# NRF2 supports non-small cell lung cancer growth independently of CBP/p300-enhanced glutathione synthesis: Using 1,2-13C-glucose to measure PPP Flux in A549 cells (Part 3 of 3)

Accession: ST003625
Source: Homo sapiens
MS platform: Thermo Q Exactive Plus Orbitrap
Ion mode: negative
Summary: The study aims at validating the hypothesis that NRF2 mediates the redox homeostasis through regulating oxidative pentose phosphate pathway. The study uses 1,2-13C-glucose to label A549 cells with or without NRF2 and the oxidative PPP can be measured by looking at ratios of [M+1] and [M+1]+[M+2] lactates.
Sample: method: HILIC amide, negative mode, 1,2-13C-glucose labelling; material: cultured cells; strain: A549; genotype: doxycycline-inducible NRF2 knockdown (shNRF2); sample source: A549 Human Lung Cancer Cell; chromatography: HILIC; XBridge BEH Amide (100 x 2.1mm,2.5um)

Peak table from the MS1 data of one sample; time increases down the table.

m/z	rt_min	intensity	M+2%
135.020	12.06	3.5e5	-
119.034	12.06	6.4e5	-
61.017	12.06	5.2e6	-
82.953	12.06	4.5e6	-
133.013	12.06	2.6e6	-
115.039	12.06	6.1e5	-
130.086	12.07	4.1e5	-
61.987	12.07	3.0e6	-
115.039	12.09	5.1e5	-
133.013	12.11	2.4e6	-
82.953	12.12	4.4e6	-
115.039	12.12	5.8e5	-
82.953	12.14	4.5e6	-
119.016	12.14	8.6e5	-
61.017	12.16	4.9e6	-
82.953	12.18	4.6e6	-
123.901	12.21	4.8e5	-
61.017	12.21	5.3e6	-
61.987	12.21	3.2e6	-
135.020	12.21	3.5e5	-
133.013	12.22	2.5e6	-
91.030	12.26	8.3e5	-
61.017	12.29	5.0e6	-
89.023	12.29	1.9e6	-
133.013	12.30	2.3e6	-
121.028	12.30	5.1e5	-
61.017	12.30	5.1e6	-
82.953	12.30	4.7e6	-
142.019	12.30	6.6e5	-
115.039	12.33	5.9e5	-
119.016	12.36	8.9e5	-
61.987	12.37	3.2e6	-
61.017	12.37	5.2e6	-
115.039	12.38	6.2e5	-
82.953	12.40	4.8e6	-
135.020	12.40	3.4e5	-
84.950	12.41	1.7e6	-
119.016	12.41	8.4e5	-
61.017	12.41	5.3e6	-
116.927	12.41	1.6e6	-
133.013	12.43	2.3e6	-
61.017	12.43	5.3e6	-
61.987	12.43	3.1e6	-
179.037	12.43	4.5e5	-
123.901	12.46	5.8e5	-
82.953	12.48	4.8e6	-
82.953	12.50	5.0e6	-
115.039	12.50	6.1e5	-
119.016	12.54	8.5e5	-
115.039	12.54	6.1e5	-
61.987	12.56	3.2e6	-
133.013	12.56	2.4e6	-
123.901	12.56	6.1e5	-
133.013	12.59	2.4e6	-
119.016	12.60	8.9e5	-
115.039	12.63	6.5e5	-
123.901	12.64	6.2e5	-
84.950	12.65	1.9e6	-
82.953	12.68	5.2e6	-
119.016	12.70	8.6e5	-
129.055	12.71	6.1e5	-
82.953	12.72	5.2e6	-
142.019	12.74	7.7e5	-
123.901	12.77	7.6e5	-
84.950	12.79	2.0e6	-
119.016	12.79	8.9e5	-
115.039	12.79	7.1e5	-
61.987	12.80	3.3e6	-
123.901	12.82	8.1e5	-
91.030	12.84	1.0e6	-
61.987	12.85	3.4e6	-
311.169	12.87	9.6e5	7
84.950	12.88	2.2e6	-
325.184	12.89	1.1e6	5
116.933	12.89	6.5e5	-
339.200	12.90	9.5e5	-
60.017	12.90	4.5e5	-
61.987	12.90	3.8e6	-
84.950	12.90	2.2e6	-
346.260	12.91	5.0e5	-
121.028	12.94	5.9e5	-
119.016	12.95	1.0e6	-
61.987	12.95	4.1e6	-
179.037	12.95	5.1e5	-
119.016	12.97	1.0e6	-
